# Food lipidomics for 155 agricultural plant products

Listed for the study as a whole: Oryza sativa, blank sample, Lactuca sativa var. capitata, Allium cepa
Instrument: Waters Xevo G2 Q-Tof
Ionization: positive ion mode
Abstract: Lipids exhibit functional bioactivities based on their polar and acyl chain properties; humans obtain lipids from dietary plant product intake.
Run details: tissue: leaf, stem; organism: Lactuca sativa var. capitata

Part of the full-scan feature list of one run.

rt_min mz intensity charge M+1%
2.91 842.570 3.8e2 - -
2.91 169.131 3.6e2 - -
2.91 809.574 3.6e2 - -
2.91 604.431 2.7e2 - -
2.91 425.802 7.1e2 2 46
2.91 882.560 3.8e2 - -
2.91 199.173 2.6e2 - -
2.91 433.796 8.6e2 - -
2.91 434.305 3.9e2 - -
2.92 850.586 5.6e2 - -
2.92 791.577 4.9e2 - -
2.92 188.960 6.5e2 - -
2.92 815.500 4.3e2 - -
2.92 772.494 3.4e2 - -
2.92 279.161 3.0e2 - -
2.92 809.531 3.0e2 - -
2.93 818.558 8.0e2 1 38
2.93 1066.224 7.3e2 3 145
2.93 790.546 5.7e2 1 64
2.93 840.508 2.6e2 - -
2.93 1067.227 9.2e2 - -
2.93 1067.562 6.9e2 - -
2.93 830.502 6.6e2 - -
2.93 612.472 6.3e2 - -
2.93 151.129 2.6e2 - -
2.94 432.793 2.8e2 - -
2.94 433.804 8.3e2 - -
2.94 442.302 4.2e2 - -
2.94 328.323 2.9e2 - -
2.94 342.302 2.8e2 - -
2.94 834.558 2.7e2 - -
2.94 903.607 5.2e2 - -
2.94 381.293 4.3e2 - -
2.94 392.287 4.1e2 - -
2.94 714.514 3.1e2 - -
2.94 798.553 2.7e2 - -
2.95 774.519 1.0e3 - -
2.95 149.934 9.8e2 - -
2.95 341.307 6.6e2 - -
2.95 811.510 5.1e2 - -
2.95 349.268 4.9e2 - -
2.95 129.103 3.9e2 - -
2.95 867.599 2.4e2 - -
2.95 851.594 2.3e2 - -
2.95 171.149 3.2e2 - -
2.95 376.340 2.7e2 - -
2.96 147.931 7.7e2 - -
2.96 790.506 6.9e2 - -
2.96 434.294 3.9e2 - -
2.96 850.620 3.4e2 - -
2.96 412.774 2.9e2 - -
2.96 822.557 2.4e2 - -
2.96 789.513 7.6e2 - -
2.96 773.526 7.5e2 - -
2.96 585.431 3.6e2 - -
2.96 413.271 3.3e2 - -
2.96 628.457 3.0e2 - -
2.96 819.586 2.5e2 - -
2.97 797.543 7.0e2 - -
2.97 392.292 4.3e2 - -
2.97 866.577 8.0e2 1 27
2.97 790.532 7.6e2 - -
2.97 779.520 6.2e2 - -
2.97 170.138 3.3e2 - -
2.97 183.155 2.8e2 - -
2.98 188.961 9.6e2 - -
2.98 190.960 7.9e2 - -
2.98 170.134 6.8e2 - -
2.98 753.496 4.3e2 - -
2.98 392.279 4.0e2 - -
2.98 328.320 3.9e2 - -
2.98 149.027 8.0e2 - -
2.98 147.934 7.0e2 - -
2.98 450.379 5.3e2 - -
2.98 902.600 8.9e2 - -
2.98 207.158 2.6e2 - -
2.98 412.764 2.5e2 - -
2.99 860.559 1.1e3 - -
2.99 199.176 3.0e2 - -
3.01 434.302 3.7e2 - -
3.01 183.147 2.6e2 - -
3.02 797.546 3.7e2 - -
3.03 603.442 1.0e3 - -
3.03 806.532 7.9e2 - -
3.03 599.399 6.9e2 - -
3.03 221.165 3.1e2 - -
3.03 736.491 2.4e2 - -
3.05 434.294 4.6e2 - -
3.05 816.514 2.7e2 - -
3.06 583.415 1.1e3 - -
3.06 842.561 9.7e2 1 41
3.08 171.144 4.0e2 - -
3.08 207.163 2.5e2 - -
3.09 414.279 7.5e2 - -
3.09 788.537 7.1e2 - -
3.09 190.957 4.1e2 - -
3.12 478.347 8.1e2 - -
3.12 188.962 6.5e2 - -
3.12 147.934 6.3e2 - -
3.14 586.436 1.0e3 - -
3.14 568.422 6.0e2 - -
3.14 464.399 5.5e2 - -
3.14 181.127 3.7e2 - -
3.14 169.133 3.7e2 - -
3.15 772.515 5.0e2 - -
3.15 799.556 3.8e2 - -
3.17 690.509 4.9e2 - -
3.17 789.534 3.2e2 - -
3.17 773.536 2.8e2 - -
3.18 814.559 9.9e2 - -
3.18 806.541 8.8e2 1 61
3.18 810.557 5.7e2 - -
3.18 842.576 5.6e2 - -
3.18 828.517 3.2e2 - -
3.19 755.508 1.0e3 - -
3.19 848.582 1.0e3 1 48
3.19 756.521 7.1e2 - -
3.19 819.565 6.1e2 - -
3.19 433.789 3.7e2 - -
3.19 566.376 3.3e2 - -
3.19 947.418 3.2e2 - -
3.19 403.777 2.6e2 - -
3.20 422.801 1.1e3 - -
3.20 816.549 3.9e2 - -
3.20 824.573 3.7e2 - -
3.20 716.510 2.4e2 - -
3.21 855.503 5.7e2 - -
3.21 701.475 5.1e2 - -
3.21 479.375 4.9e2 - -
3.21 877.421 4.1e2 - -
3.21 712.490 3.8e2 - -
3.21 791.544 2.3e2 - -
3.22 797.541 1.0e3 - -
3.22 409.784 9.1e2 - -
3.22 872.510 7.5e2 - -
3.22 806.509 6.0e2 - -
3.22 860.596 5.6e2 - -
3.22 171.152 4.6e2 - -
3.22 873.528 4.2e2 - -
3.23 779.527 1.0e3 1 58
3.23 818.562 9.7e2 - -
3.23 770.526 6.1e2 - -
3.23 862.479 5.5e2 - -
3.23 479.367 5.0e2 - -
3.23 777.502 2.8e2 - -
3.23 184.074 2.6e2 - -
3.24 779.506 1.1e3 - -
3.24 926.573 9.1e2 - -
3.25 425.791 5.7e2 - -
3.25 931.543 3.4e2 - -
3.25 824.556 3.2e2 - -
3.25 810.551 2.6e2 - -
3.25 573.476 2.5e2 - -
3.26 279.160 8.9e2 - -
3.26 401.779 6.3e2 2 62
3.26 421.780 6.1e2 - -
3.26 170.133 5.0e2 - -
3.26 1147.842 4.7e2 - -
3.26 429.357 3.7e2 - -
3.26 424.788 3.5e2 - -
3.26 129.105 3.3e2 - -
3.26 566.393 3.1e2 - -
3.26 884.605 2.9e2 - -
3.26 827.596 1.1e3 - -
3.26 1159.845 7.7e2 - -
3.26 423.307 6.3e2 - -
3.26 433.804 5.9e2 - -
3.26 926.585 5.0e2 - -
3.26 191.071 3.6e2 - -
3.26 433.799 5.8e2 - -
3.26 431.307 5.1e2 - -
3.26 790.525 4.9e2 - -
3.26 1160.830 4.1e2 - -
3.26 714.496 3.0e2 - -
3.26 844.519 2.7e2 - -
3.27 190.958 9.3e2 - -
3.27 567.410 7.8e2 - -
3.27 147.934 7.5e2 - -
3.27 339.274 4.8e2 - -
3.27 773.536 4.2e2 - -
3.27 841.555 3.4e2 - -
3.27 1155.874 3.3e2 - -
3.27 775.568 2.8e2 - -
3.27 594.467 1.0e3 - -
3.27 188.957 7.8e2 - -
3.28 832.512 7.7e2 1 56
3.28 149.933 6.5e2 - -
3.28 634.507 3.2e2 - -
3.28 147.931 1.1e3 - -
3.28 445.367 3.9e2 - -
3.28 169.134 3.8e2 - -
3.28 442.805 3.6e2 - -
3.28 848.584 3.4e2 - -
3.28 538.382 3.2e2 - -
3.28 756.511 2.9e2 - -
3.29 790.560 1.1e3 - -
3.29 447.386 6.0e2 - -
3.29 190.961 5.6e2 - -
3.29 1166.855 5.5e2 - -
3.29 1160.858 3.6e2 - -
3.29 139.148 3.3e2 - -
3.29 775.554 2.8e2 - -
3.29 791.549 5.7e2 - -
3.29 436.349 5.2e2 - -
3.29 404.770 3.9e2 - -
3.29 600.387 2.7e2 - -
3.30 761.470 6.7e2 - -
3.30 435.333 6.0e2 - -
3.30 304.261 4.9e2 - -
3.30 806.528 2.6e2 - -
3.30 613.392 8.1e2 - -
3.30 760.485 7.2e2 - -
3.30 422.812 5.4e2 - -
3.30 780.508 3.0e2 - -
3.31 832.532 7.1e2 - -
3.31 767.482 6.9e2 - -
3.31 772.561 5.7e2 1 59
3.31 337.268 4.1e2 - -
3.31 842.553 3.5e2 - -
3.31 191.072 3.1e2 - -
3.34 734.485 1.1e3 1 57
3.34 431.340 6.6e2 - -
3.34 717.469 5.0e2 - -
3.34 431.305 4.0e2 - -
3.37 809.556 9.5e2 - -
3.37 772.541 9.1e2 - -
3.37 404.776 7.1e2 - -
3.37 338.274 6.3e2 - -
3.37 952.607 3.7e2 - -
3.37 171.148 3.1e2 - -
3.39 828.541 8.8e2 - -
3.39 170.131 7.3e2 - -
3.39 841.524 5.4e2 - -
3.39 334.270 4.8e2 - -
3.39 149.932 4.7e2 - -
3.39 251.126 4.0e2 - -
3.39 615.407 3.9e2 - -
3.42 969.555 6.4e2 - -
3.42 188.959 6.2e2 - -
3.42 928.625 2.6e2 - -
3.44 167.032 7.4e2 - -
3.44 818.552 6.8e2 - -
3.44 430.805 6.4e2 - -
3.44 957.559 4.1e2 - -
3.46 826.573 7.7e2 - -
3.46 549.411 5.6e2 - -
3.46 413.803 4.0e2 - -
3.46 409.341 2.7e2 - -
3.47 827.599 7.8e2 - -
3.50 1432.965 8.5e2 - -
3.50 736.508 7.1e2 - -
3.50 770.499 5.9e2 - -
3.57 830.559 6.1e2 - -
3.63 147.931 9.1e2 - -
3.67 774.519 5.6e2 - -
3.74 839.581 1.1e3 - -
3.74 798.550 4.9e2 - -
3.74 848.566 3.4e2 - -
3.78 184.075 9.1e2 - -
3.78 759.520 8.2e2 - -
3.81 1506.061 5.3e2 - -
3.85 601.507 1.1e3 - -
3.96 426.302 6.6e2 - -
3.99 1521.101 9.3e2 - -
3.99 1474.054 8.6e2 - -
4.03 787.557 1.0e3 - -
4.06 713.505 4.8e2 - -
4.10 425.795 6.1e2 - -
4.14 1567.129 1.1e3 - -
4.14 1528.137 8.5e2 1 42
4.14 850.591 6.7e2 - -
4.17 759.362 8.7e2 - -
4.17 551.507 3.4e2 - -
4.21 184.072 1.0e3 - -
4.21 963.670 9.6e2 - -
4.21 1456.045 9.6e2 - -
4.21 1537.130 9.1e2 - -
4.21 1503.141 3.7e2 - -
4.21 894.680 3.2e2 - -
4.24 949.673 7.3e2 - -
4.28 747.571 1.0e3 - -
4.28 690.520 5.1e2 - -
4.28 190.962 4.6e2 - -
4.31 672.554 7.8e2 - -
4.31 923.520 7.3e2 - -
4.31 672.524 5.1e2 - -
4.31 842.658 4.9e2 - -
4.31 905.507 4.7e2 - -
4.31 149.025 4.0e2 - -
4.35 788.589 9.7e2 - -
4.35 1569.176 5.8e2 - -
4.35 806.573 3.8e2 - -
4.35 882.667 2.4e2 - -
4.44 568.426 1.0e3 - -
4.44 607.509 6.6e2 - -
4.44 972.675 6.1e2 - -
4.48 279.162 4.4e2 - -
4.48 427.370 4.2e2 - -
4.48 209.086 2.5e2 - -
4.51 207.156 2.5e2 - -
4.53 629.546 5.6e2 - -
4.56 741.538 4.2e2 - -
4.56 457.835 3.5e2 - -
4.59 595.508 8.4e2 - -
4.59 767.539 3.4e2 - -
4.59 802.637 3.1e2 - -
4.61 837.631 4.0e2 - -
4.61 732.572 3.1e2 - -
4.64 149.929 1.0e3 - -
4.64 170.128 7.6e2 - -
4.64 787.513 6.3e2 - -
4.64 188.958 5.5e2 - -
4.64 845.663 4.4e2 - -
4.67 816.560 1.1e3 - -
4.67 844.636 7.7e2 - -
4.67 169.130 2.8e2 - -
4.69 836.609 8.0e2 - -
4.69 854.621 4.8e2 - -
4.69 828.572 3.2e2 - -
4.70 910.560 4.6e2 - -
4.72 826.606 4.2e2 - -
4.73 850.632 7.8e2 - -
4.75 771.592 5.6e2 - -
4.75 658.539 3.9e2 - -
4.75 151.125 2.5e2 - -
4.76 814.541 5.3e2 - -
4.76 167.034 4.2e2 - -
4.76 774.589 3.5e2 - -
4.79 714.499 5.5e2 - -
4.83 188.961 4.6e2 - -
4.83 747.612 3.4e2 - -
4.83 802.607 3.0e2 - -
4.83 723.410 2.9e2 - -
4.86 996.652 3.2e2 - -
4.86 1016.715 3.1e2 - -
4.86 392.297 3.0e2 - -
4.88 446.387 7.9e2 - -
4.88 677.594 7.1e2 - -
4.88 640.512 5.9e2 - -
4.88 149.022 5.6e2 - -
4.90 648.562 9.5e2 - -
4.90 850.633 6.8e2 - -
4.90 171.149 4.0e2 - -
4.90 139.048 2.9e2 - -
4.91 896.680 6.1e2 - -
4.91 891.507 5.6e2 - -
4.91 896.646 4.3e2 - -
4.91 640.485 4.2e2 - -
4.93 892.519 9.9e2 - -
4.93 779.534 8.6e2 - -
4.93 890.525 6.3e2 - -
4.93 822.627 2.3e2 - -
4.94 610.573 1.1e3 1 63
4.94 828.640 7.6e2 - -
4.94 714.506 4.4e2 - -
4.94 822.602 3.9e2 - -
4.94 824.622 2.9e2 - -
4.94 848.651 2.5e2 - -
4.94 662.564 1.1e3 - -
4.94 828.657 6.5e2 - -
4.94 830.587 4.4e2 - -
4.94 448.835 4.1e2 - -
4.95 817.595 4.7e2 - -
4.95 809.588 3.8e2 - -
4.96 789.618 1.1e3 - -
4.96 623.541 4.7e2 - -
4.96 893.522 4.6e2 - -
4.96 661.548 5.2e2 - -
4.96 578.511 4.8e2 - -
4.96 799.590 2.7e2 - -
4.96 643.525 2.6e2 - -
4.97 1015.755 9.5e2 1 68
4.97 716.523 8.6e2 1 29
4.97 549.482 5.1e2 - -
4.97 620.530 3.8e2 - -
4.97 802.641 3.5e2 - -
4.97 834.601 3.3e2 - -
4.97 854.663 3.1e2 - -
4.97 744.544 3.0e2 - -
4.97 688.589 2.6e2 - -
4.97 129.103 2.5e2 - -
4.97 584.531 4.6e2 - -
4.97 808.575 3.1e2 - -
4.97 611.590 3.0e2 - -
4.97 564.515 2.9e2 - -
4.97 1056.776 2.4e2 - -
4.97 716.499 2.4e2 - -
4.98 641.596 7.9e2 - -
4.98 1000.730 5.5e2 - -
4.98 831.592 2.4e2 - -
4.98 592.527 9.0e2 - -
4.98 551.420 5.1e2 - -
4.98 620.516 4.6e2 - -
4.98 868.596 3.8e2 - -
4.98 716.533 3.6e2 - -
4.98 831.611 3.4e2 - -
4.98 568.416 3.3e2 - -
4.98 207.159 3.0e2 - -
4.98 814.546 2.7e2 - -
4.99 575.508 4.6e2 - -
